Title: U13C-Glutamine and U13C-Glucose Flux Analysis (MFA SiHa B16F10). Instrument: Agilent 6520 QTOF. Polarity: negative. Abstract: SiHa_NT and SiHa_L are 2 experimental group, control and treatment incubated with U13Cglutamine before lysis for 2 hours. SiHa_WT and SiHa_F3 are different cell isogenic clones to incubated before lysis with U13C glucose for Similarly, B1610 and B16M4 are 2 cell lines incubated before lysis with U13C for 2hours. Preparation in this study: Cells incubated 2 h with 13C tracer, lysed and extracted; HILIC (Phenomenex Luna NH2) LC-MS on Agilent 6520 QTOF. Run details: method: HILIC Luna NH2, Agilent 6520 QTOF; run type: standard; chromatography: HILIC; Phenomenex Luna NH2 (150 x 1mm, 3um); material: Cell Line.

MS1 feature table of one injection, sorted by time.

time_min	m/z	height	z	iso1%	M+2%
25.70	319.887	1.0e3	-	-	-
25.70	192.068	7.7e2	-	-	-
25.71	537.806	2.0e3	-	-	-
25.71	372.966	1.5e3	-	-	-
25.71	804.768	1.1e3	-	-	-
25.75	184.986	9.8e2	-	-	-
25.76	459.831	1.3e3	-	-	-
25.76	191.021	1.2e3	-	-	-
25.76	812.747	9.9e2	-	-	-
25.76	192.908	8.9e2	-	-	-
25.76	428.838	8.8e2	-	-	-
25.78	597.821	1.4e3	-	-	-
25.78	379.912	1.2e3	-	-	-
25.78	708.774	1.1e3	-	-	-
25.78	120.038	1.0e3	-	-	-
25.78	654.753	8.1e2	-	-	-
25.80	233.041	1.2e3	-	-	-
25.80	603.808	8.0e2	-	-	-
25.81	459.827	1.2e3	-	-	-
25.81	437.971	8.3e2	-	-	-
25.83	510.911	1.1e3	-	-	-
25.83	433.293	1.1e3	-	-	-
25.83	543.849	7.7e2	-	-	-
25.85	276.977	1.5e3	-	-	-
25.85	561.814	1.2e3	-	-	-
25.85	538.808	1.1e3	-	-	-
25.85	544.847	9.7e2	1	51	-
25.86	449.289	1.1e3	-	-	-
25.86	270.883	8.5e2	-	-	-
25.86	355.966	7.7e2	-	-	-
25.88	551.815	1.6e3	-	-	-
25.88	582.813	8.1e2	-	-	-
25.90	324.946	1.7e3	-	-	-
25.90	195.034	1.2e3	-	-	-
25.91	521.847	1.2e3	-	-	-
25.91	450.944	9.3e2	-	-	-
25.91	598.827	8.4e2	-	-	-
25.93	192.907	1.1e3	-	-	-
25.93	296.881	7.9e2	-	-	-
25.95	157.123	9.0e2	-	-	-
25.95	318.513	8.5e2	-	-	-
25.96	195.911	1.6e3	-	-	-
25.96	372.963	1.4e3	-	-	-
25.96	276.973	1.3e3	-	-	-
25.96	254.957	1.2e3	-	-	-
25.96	690.763	1.0e3	-	-	-
25.96	438.966	9.1e2	-	-	-
25.96	208.073	8.2e2	-	-	-
25.96	787.762	7.8e2	-	-	-
25.98	554.817	2.0e3	-	-	-
25.98	176.928	1.9e3	-	-	-
25.98	674.794	1.1e3	-	-	-
25.98	475.033	9.4e2	-	-	-
25.98	631.795	8.6e2	-	-	-
25.98	381.911	8.5e2	-	-	-
26.00	176.974	1.1e3	-	-	-
26.00	264.008	9.2e2	-	-	-
26.00	432.266	8.6e2	-	-	-
26.01	551.820	1.6e3	-	-	-
26.01	191.020	1.1e3	-	-	-
26.05	491.803	1.3e3	-	-	-
26.05	276.883	1.3e3	-	-	-
26.05	192.070	1.2e3	-	-	-
26.06	254.905	1.9e3	-	-	-
26.06	379.910	1.4e3	-	-	-
26.06	684.783	9.2e2	-	-	-
26.06	516.847	9.0e2	-	-	-
26.08	312.985	1.7e3	-	-	-
26.08	742.760	9.7e2	-	-	-
26.08	598.815	9.3e2	-	-	-
26.08	611.788	7.8e2	-	-	-
26.10	306.076	1.0e3	-	-	-
26.10	522.839	8.1e2	-	-	-
26.10	837.746	8.1e2	-	-	-
26.11	332.885	1.1e3	-	-	-
26.11	374.858	8.5e2	-	-	-
26.11	997.013	7.6e2	-	-	-
26.13	177.042	1.2e3	-	-	-
26.13	270.882	8.8e2	-	-	-
26.13	196.993	8.3e2	-	-	-
26.13	648.810	8.3e2	-	-	-
26.15	734.770	1.9e3	-	-	-
26.15	350.861	1.8e3	-	-	-
26.15	864.740	1.1e3	-	-	-
26.15	538.804	1.0e3	1	33	-
26.15	786.756	9.7e2	-	-	-
26.15	690.760	9.5e2	-	-	-
26.15	318.146	8.4e2	-	-	-
26.16	593.780	1.1e3	-	-	-
26.16	350.912	9.2e2	-	-	-
26.18	176.896	1.9e3	-	-	-
26.18	614.784	1.3e3	-	-	-
26.20	317.891	1.6e3	-	-	-
26.20	273.886	1.1e3	-	-	-
26.21	475.038	1.0e3	-	-	-
26.21	654.753	9.8e2	-	-	-
26.21	402.923	9.3e2	-	-	-
26.21	265.005	7.8e2	-	-	-
26.23	735.770	1.2e3	-	-	-
26.23	561.809	1.2e3	-	-	-
